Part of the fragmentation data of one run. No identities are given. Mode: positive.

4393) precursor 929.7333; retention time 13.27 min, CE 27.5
picco 76.990 int. 13
picco 85.101 int. 12
picco 91.950 int. 51
picco 146.982 int. 28
picco 185.008 int. 12
picco 219.175 int. 27
picco 251.038 int. 13
picco 272.299 int. 16
picco 570.549 int. 100
picco 624.424 int. 15
picco 678.553 int. 70
picco 802.544 int. 31

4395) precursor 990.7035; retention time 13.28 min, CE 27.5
picco 81.909 int. 9
picco 91.951 int. 44
picco 146.983 int. 15
picco 150.175 int. 9
picco 197.082 int. 100
picco 415.206 int. 10
picco 729.483 int. 12
picco 981.058 int. 12

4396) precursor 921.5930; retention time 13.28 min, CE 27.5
picco 86.097 int. 46
picco 91.951 int. 100
picco 143.188 int. 26
picco 146.982 int. 85
picco 556.517 int. 29
picco 631.164 int. 28
picco 653.548 int. 83
picco 777.543 int. 40

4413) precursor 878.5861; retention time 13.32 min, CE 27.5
picco 86.097 int. 29
picco 91.953 int. 10
picco 104.000 int. 3
picco 146.982 int. 100
picco 194.917 int. 3
picco 274.265 int. 3
picco 400.411 int. 3
picco 605.553 int. 25
picco 627.534 int. 60
picco 751.530 int. 32
picco 810.603 int. 26

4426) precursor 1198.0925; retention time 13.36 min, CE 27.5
picco 609.536 int. 2
picco 610.542 int. 100
picco 611.548 int. 3

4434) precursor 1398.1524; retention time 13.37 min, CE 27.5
picco 118.888 int. 22
picco 120.908 int. 27
picco 127.067 int. 23
picco 146.982 int. 100
picco 160.971 int. 23
picco 272.015 int. 25
picco 342.880 int. 30
picco 553.569 int. 29
picco 622.235 int. 26
picco 627.534 int. 55
picco 628.536 int. 56
picco 752.516 int. 33
picco 931.914 int. 28
picco 952.374 int. 26
picco 1310.922 int. 31

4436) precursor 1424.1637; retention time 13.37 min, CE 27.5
picco 146.982 int. 85
picco 293.873 int. 22
picco 319.179 int. 24
picco 357.327 int. 25
picco 610.914 int. 23
picco 631.566 int. 27
picco 653.553 int. 100
picco 777.537 int. 70
picco 836.616 int. 38
picco 963.732 int. 26

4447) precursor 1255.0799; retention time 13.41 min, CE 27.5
picco 91.949 int. 31
picco 91.955 int. 22
picco 256.061 int. 11
picco 377.360 int. 12
picco 435.184 int. 11
picco 610.540 int. 21
picco 667.528 int. 100
picco 809.384 int. 14

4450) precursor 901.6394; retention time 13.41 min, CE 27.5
picco 74.950 int. 10
picco 77.030 int. 9
picco 86.097 int. 23
picco 91.950 int. 36
picco 91.956 int. 13
picco 146.982 int. 21
picco 184.074 int. 51
picco 239.274 int. 10
picco 310.877 int. 11
picco 650.591 int. 100
picco 774.570 int. 36

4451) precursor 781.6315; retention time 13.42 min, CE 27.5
picco 85.016 int. 3
picco 86.097 int. 9
picco 91.951 int. 12
picco 146.983 int. 8
picco 184.074 int. 100
picco 185.077 int. 12
picco 598.489 int. 4
picco 677.054 int. 4

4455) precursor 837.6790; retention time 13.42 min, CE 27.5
picco 67.055 int. 3
picco 67.094 int. 2
picco 81.070 int. 2
picco 86.097 int. 33
picco 87.100 int. 5
picco 91.949 int. 5
picco 95.086 int. 3
picco 146.982 int. 100
picco 147.986 int. 7
picco 184.074 int. 76
picco 185.077 int. 4
picco 188.008 int. 3
picco 201.254 int. 2
picco 210.149 int. 3
picco 494.277 int. 3
picco 525.688 int. 3
picco 525.766 int. 4
picco 632.571 int. 19
picco 634.995 int. 3
picco 653.547 int. 4
picco 654.553 int. 49
picco 778.544 int. 11

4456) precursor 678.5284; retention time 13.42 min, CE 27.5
picco 54.918 int. 38
picco 76.092 int. 40
picco 85.120 int. 39
picco 91.953 int. 100
picco 239.154 int. 48
picco 490.196 int. 47
picco 534.967 int. 46
picco 633.018 int. 47

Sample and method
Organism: Mus musculus
Acquired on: Thermo Q Exactive Orbitrap
Study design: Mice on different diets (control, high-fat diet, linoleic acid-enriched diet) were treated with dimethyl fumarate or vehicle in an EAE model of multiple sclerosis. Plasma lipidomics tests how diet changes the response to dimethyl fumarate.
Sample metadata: medium: control diet; material: blood plasma; treatment: vehicle; sample source: Plasma; chromatography: Reversed phase; Thermo Acclaim C30 (150 x 2.1mm,3um)
Title: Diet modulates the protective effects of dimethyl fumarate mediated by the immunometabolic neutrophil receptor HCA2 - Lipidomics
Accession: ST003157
